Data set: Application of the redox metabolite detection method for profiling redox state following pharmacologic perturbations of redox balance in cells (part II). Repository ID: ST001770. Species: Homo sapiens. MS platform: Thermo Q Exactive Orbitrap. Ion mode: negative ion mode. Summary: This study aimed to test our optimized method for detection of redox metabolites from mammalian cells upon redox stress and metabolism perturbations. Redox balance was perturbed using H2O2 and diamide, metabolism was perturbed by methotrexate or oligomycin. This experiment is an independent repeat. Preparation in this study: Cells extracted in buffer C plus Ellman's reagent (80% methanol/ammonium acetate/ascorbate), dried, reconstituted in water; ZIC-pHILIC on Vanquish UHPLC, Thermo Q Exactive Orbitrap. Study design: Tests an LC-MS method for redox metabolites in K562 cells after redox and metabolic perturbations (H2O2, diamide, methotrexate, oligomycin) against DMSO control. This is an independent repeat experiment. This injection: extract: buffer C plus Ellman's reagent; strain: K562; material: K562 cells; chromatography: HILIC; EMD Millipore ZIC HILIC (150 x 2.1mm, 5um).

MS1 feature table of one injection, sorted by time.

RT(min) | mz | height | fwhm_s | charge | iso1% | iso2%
9.08 | 623.727 | 7.0e4 | 15 | - | - | -
9.08 | 299.045 | 6.5e4 | 6 | - | - | -
9.08 | 385.147 | 5.8e4 | 6 | - | - | -
9.10 | 383.101 | 6.1e5 | 8 | 1 | 17 | -
9.12 | 337.089 | 9.7e5 | 6 | 1 | 13 | -
9.12 | 313.113 | 5.3e5 | 9 | - | - | -
9.12 | 363.075 | 4.2e5 | 6 | - | - | -
9.12 | 73.570 | 3.4e5 | 11 | - | - | -
9.12 | 994.188 | 2.8e5 | 9 | - | - | -
9.12 | 275.089 | 2.5e5 | 5 | - | - | -
9.12 | 698.083 | 2.3e5 | 10 | 1 | 27 | -
9.12 | 478.069 | 2.2e5 | 9 | - | - | -
9.12 | 73.568 | 2.1e5 | 11 | - | - | -
9.12 | 169.015 | 2.0e5 | 11 | - | - | -
9.12 | 387.079 | 2.0e5 | 5 | - | - | -
9.12 | 241.012 | 1.6e5 | 9 | - | - | -
9.12 | 297.883 | 1.6e5 | 5 | - | - | -
9.12 | 145.051 | 1.5e5 | 30 | - | - | -
9.12 | 254.078 | 1.4e5 | 11 | - | - | -
9.12 | 314.112 | 1.4e5 | 8 | - | - | -
9.12 | 576.032 | 1.3e5 | 9 | - | - | -
9.12 | 336.105 | 1.2e5 | 9 | - | - | -
9.12 | 395.065 | 1.1e5 | 10 | 1 | 11 | -
9.12 | 362.078 | 1.1e5 | 5 | - | - | -
9.12 | 177.092 | 1.1e5 | 28 | - | - | -
9.12 | 257.078 | 1.0e5 | 5 | - | - | -
9.12 | 254.034 | 1.0e5 | 4 | - | - | -
9.12 | 239.060 | 8.9e4 | 6 | - | - | -
9.12 | 229.959 | 8.3e4 | 11 | - | - | -
9.12 | 298.024 | 7.8e4 | 4 | - | - | -
9.12 | 601.080 | 7.7e4 | 4 | - | - | -
9.12 | 331.040 | 7.4e4 | 6 | - | - | -
9.12 | 503.055 | 7.4e4 | 10 | - | - | -
9.12 | 316.017 | 6.8e4 | 6 | - | - | -
9.12 | 413.076 | 6.4e4 | 6 | - | - | -
9.12 | 333.047 | 6.2e4 | 6 | - | - | -
9.12 | 375.057 | 6.1e4 | 6 | - | - | -
9.12 | 275.013 | 5.8e4 | 6 | - | - | -
9.12 | 238.128 | 5.7e4 | 11 | - | - | -
9.14 | 316.035 | 3.1e5 | 8 | - | - | -
